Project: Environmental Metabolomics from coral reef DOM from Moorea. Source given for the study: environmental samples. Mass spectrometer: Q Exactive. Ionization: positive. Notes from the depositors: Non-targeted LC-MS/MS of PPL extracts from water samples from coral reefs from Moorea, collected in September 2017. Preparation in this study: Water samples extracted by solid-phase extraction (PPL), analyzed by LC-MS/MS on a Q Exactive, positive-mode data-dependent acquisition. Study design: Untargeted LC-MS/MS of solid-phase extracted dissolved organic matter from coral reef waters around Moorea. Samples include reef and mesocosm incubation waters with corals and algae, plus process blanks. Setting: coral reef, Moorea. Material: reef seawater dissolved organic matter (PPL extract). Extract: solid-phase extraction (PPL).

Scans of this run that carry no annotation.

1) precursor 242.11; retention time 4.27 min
mz,intensity
109.0583,3
110.0616,4
137.0726,9
138.0760,6
166.0709,33
167.0742,11
183.0700,6
184.0731,7
192.0694,4
193.0535,27
210.0801,100
242.1061,62

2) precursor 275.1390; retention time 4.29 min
mz,intensity
91.0543,9
93.0700,13
95.0492,9
95.0857,11
107.0856,11
109.0651,10
121.1014,9
123.0806,9
137.0599,11
151.0758,11
159.1168,12
161.0966,10
165.0916,10
169.0861,11
179.0707,11
187.1118,9
229.1235,11
230.1180,13
243.1099,17
247.1462,12
257.1274,10
275.1389,100

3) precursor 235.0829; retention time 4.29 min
mz,intensity
79.0545,3
93.0701,2
105.0448,7
107.0857,6
117.0550,2
121.1014,5
132.0558,15
147.0810,2
149.0965,4
160.0508,42
161.0964,2
175.0749,4
175.1117,3
179.0566,13
185.0461,4
186.0300,25
189.0902,3
189.1271,2
203.0566,100
217.0841,2
235.0824,56

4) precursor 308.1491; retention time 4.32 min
mz,intensity
188.1065,2
202.1227,3
216.1018,4
230.1178,27
244.0966,3
258.1125,6
262.1439,10
276.1229,15
290.1387,100
308.1492,86

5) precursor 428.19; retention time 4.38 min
mz,intensity
269.1176,31
273.1126,26
287.0923,27
287.1280,37
301.1080,27
301.1440,35
311.1283,25
315.1233,36
319.1182,25
329.1016,29
329.1391,58
333.1337,29
347.1127,59
347.1501,61
357.1338,36
365.1220,37
375.1066,46
375.1454,67
393.1169,70
393.1562,100
411.1275,35
411.1749,47

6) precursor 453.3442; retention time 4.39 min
mz,intensity
96.0809,10
113.1074,6
114.0915,27
208.1815,2
209.1652,33
226.1918,9
227.1760,4
228.1598,8
298.1671,2
320.1862,1
321.2648,2
322.2492,33
327.1647,3
339.2758,3
340.2604,5
359.1923,2
435.3337,68
453.3442,100

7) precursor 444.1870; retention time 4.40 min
mz,intensity
257.1178,28
285.1129,29
299.1282,27
303.1226,40
313.1073,27
317.1018,26
317.1388,35
331.1183,45
345.1334,60
349.1298,37
359.1129,28
363.1064,24
363.1451,73
373.1269,36
377.1245,24
381.1605,28
391.1396,76
395.1375,26
409.1104,27
409.1530,100
427.1657,33
444.1810,26

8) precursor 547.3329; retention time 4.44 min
mz,intensity
87.0443,11
89.0599,100
131.0704,5
133.0861,57
177.1122,14
447.3480,3

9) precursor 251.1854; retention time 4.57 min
mz,intensity
99.0442,2
99.0805,5
115.0755,2
117.0911,100
135.1016,4
138.0914,2
170.0442,3
175.1331,13
189.1278,3
193.1436,3
251.1857,21

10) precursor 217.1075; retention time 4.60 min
mz,intensity
83.0493,17
83.0857,3
85.0650,3
89.0599,10
101.0599,15
111.0442,67
111.0804,3
113.0600,3
121.0649,4
125.0598,3
127.0755,5
129.0548,16
143.0707,3
147.0807,3
149.0598,4
155.0705,100
161.0601,3
167.0704,3
173.0811,93
175.0755,11
199.0968,10
217.1071,74

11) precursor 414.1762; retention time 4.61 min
mz,intensity
241.1225,17
245.1175,17
255.1023,19
273.1124,24
287.1280,30
301.1067,26
305.1389,18
315.1227,35
315.1592,19
319.1178,30
333.1330,48
333.1703,19
337.1289,21
347.1128,19
351.1446,44
361.1281,56
361.1657,28
365.1230,21
379.1394,100
379.1770,23
397.1493,53
414.1739,19

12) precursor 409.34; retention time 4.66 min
mz,intensity
171.1172,47
173.0966,49
189.0911,44
211.1126,44
215.1076,48
227.1074,50
239.1086,55
243.1013,60
257.1183,50
285.1127,69
303.1254,48
313.1079,45
327.1237,74
327.1601,47
331.1197,71
345.1348,80
363.1436,54
373.1258,86
373.1674,48
377.1293,53
377.1767,63
391.1366,100
